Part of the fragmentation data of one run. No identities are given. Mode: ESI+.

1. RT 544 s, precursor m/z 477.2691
475.2859=10.1%
458.7784=9.6%
451.1740=12.4%
449.2242=11.0%
371.2253=8.9%
354.2078=17.1%
353.2090=100.0%
335.1159=8.9%
327.1248=26.8%
325.2176=34.7%
324.0422=14.3%
269.0812=12.4%
267.0637=20.0%
244.0463=10.1%
220.0554=9.2%
204.0793=9.2%
203.1760=9.2%
201.0578=10.8%
177.0884=8.9%
163.0382=59.9%
143.0844=11.0%
138.1325=10.3%
135.1195=18.3%
130.0476=11.7%
107.0841=8.9%
107.0497=12.2%
95.0538=8.9%
81.0685=8.9%

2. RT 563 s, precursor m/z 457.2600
457.2539=100.0%
455.2266=4.9%
447.1629=5.1%
439.2910=4.1%
428.7177=5.0%
409.2216=4.9%
398.6535=5.1%
398.0657=4.3%
396.2763=5.3%
373.6505=4.1%
358.1503=4.4%
355.2288=4.1%
335.1155=5.1%
307.0016=4.3%
280.0949=4.1%
269.1537=4.8%
248.2145=4.3%
209.1178=4.4%
203.0649=4.4%
161.0924=3.9%
147.1160=9.3%
138.1346=3.9%
137.1333=4.6%
135.1183=4.3%
131.0835=8.6%
116.0346=4.4%
88.0394=4.1%
69.0699=5.7%

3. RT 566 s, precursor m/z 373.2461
371.2177=9.6%
356.2283=12.6%
355.2268=62.7%
354.2122=16.1%
353.2108=47.8%
241.0871=6.3%
229.0851=5.7%
222.0804=5.4%
221.0830=6.2%
217.0864=6.3%
203.0698=6.8%
191.1782=4.1%
181.0489=5.7%
179.0349=7.8%
165.0519=10.2%
164.0415=8.4%
163.0388=100.0%
151.0377=6.2%
135.0434=21.1%
121.0648=5.2%
109.1014=9.3%
107.0490=10.7%
95.0854=4.0%
91.0552=4.5%
81.0687=13.9%

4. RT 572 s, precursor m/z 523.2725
505.2523=4.1%
503.2437=4.6%
373.2354=6.8%
356.2314=8.0%
355.2234=41.2%
353.2096=5.8%
331.0813=11.4%
191.1789=7.9%
184.0718=8.7%
165.0542=4.3%
164.0403=7.8%
163.0387=38.9%
152.0414=6.3%
151.0380=100.0%

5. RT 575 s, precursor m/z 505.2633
505.2575=9.3%
487.2650=9.0%
463.3134=9.4%
462.3171=9.7%
427.3221=7.8%
381.1377=8.1%
355.2219=8.2%
355.1210=14.9%
354.2120=25.4%
353.2113=100.0%
315.0827=16.7%
313.2725=7.8%
271.1246=9.1%
229.0850=30.4%
217.0906=7.6%
208.1099=8.8%
205.0856=7.8%
203.0665=48.8%
181.0490=7.8%
179.0710=7.8%
175.0741=14.0%
164.0441=20.5%
163.0387=81.9%
151.0384=8.7%
149.0033=7.9%
147.0786=8.2%
123.1147=10.2%
107.0485=14.4%

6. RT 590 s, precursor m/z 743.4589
743.4609=7.4%
374.2390=28.0%
373.2364=100.0%
371.2212=13.8%
356.2284=17.7%
355.2259=77.1%
353.2097=8.2%
163.0380=24.1%

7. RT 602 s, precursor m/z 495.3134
495.3064=76.6%
479.3369=37.4%
477.2973=91.6%
435.2863=78.5%
422.2455=31.8%
421.2326=36.9%
353.2114=56.1%
345.1678=100.0%
343.1546=52.3%
341.2126=36.4%
305.1378=35.5%
287.1613=88.8%
287.1333=40.2%
283.1306=59.3%
271.1320=31.8%
255.1001=63.1%
245.1176=42.5%
241.0868=46.2%
229.0841=31.8%
203.0700=45.3%
201.0870=34.6%
189.0542=46.2%
176.0472=34.1%
175.0403=31.8%
163.0372=41.1%
125.1306=33.2%
107.0840=79.9%
85.1013=50.9%

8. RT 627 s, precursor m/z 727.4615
727.4592=11.2%
711.4353=4.0%
374.2380=19.1%
373.2365=48.6%
371.2243=4.3%
356.2288=38.6%
355.2260=100.0%
353.2095=9.4%
343.2273=5.3%
231.1008=4.0%
165.0542=7.0%
164.0436=4.4%
163.0380=45.3%

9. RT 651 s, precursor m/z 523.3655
523.3595=100.0%
521.3427=13.2%
322.0756=4.4%
302.0638=2.5%
301.0617=8.8%
300.0602=13.0%
299.0609=28.5%
297.0817=4.7%
282.0557=4.3%
281.0486=11.7%
266.0748=2.6%
239.0976=4.3%
229.1415=3.6%
227.0407=4.4%
226.0430=14.4%
225.0426=35.7%
224.0651=11.2%
223.0637=35.7%
207.0311=10.6%
203.1080=2.5%
184.0726=3.1%
169.0647=2.9%
167.0530=2.2%
161.1303=2.2%
149.0428=2.7%
107.0835=2.9%
95.0830=4.2%
91.0565=2.4%

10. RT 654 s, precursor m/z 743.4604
374.2401=27.3%
373.2365=100.0%
372.2243=4.9%
371.2229=12.3%
356.2299=17.4%
355.2258=63.1%
354.2134=4.4%
353.2102=17.3%
163.0382=24.1%

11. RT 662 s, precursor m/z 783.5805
414.2704=16.1%
413.2641=51.9%
395.2953=4.5%
394.3003=21.8%
393.2968=100.0%
373.2357=5.3%
372.2228=4.7%
371.2236=9.7%
354.2184=5.7%
353.2093=14.3%
301.1386=10.5%

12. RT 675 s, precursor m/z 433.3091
433.3068=100.0%
431.3484=4.5%
431.2954=5.0%
424.7533=4.0%
414.3026=6.9%
396.3268=3.3%
389.1447=3.5%
387.3194=3.3%
358.8307=3.7%
301.2912=4.2%
289.1834=4.8%
283.2548=3.6%
271.2599=3.6%
250.0665=3.3%
227.1248=3.4%
191.1448=4.7%
189.1687=3.6%
188.9683=3.5%
187.1446=3.2%
183.1179=3.4%
164.0864=3.6%
153.0114=3.8%
132.0557=8.8%
131.0462=3.2%
119.0850=3.4%
109.1007=3.6%
91.0540=3.3%
69.0681=5.1%

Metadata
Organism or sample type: Stachybotrys
Mass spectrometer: Xevo G2 Q-Tof
Project: Stachybotrys at
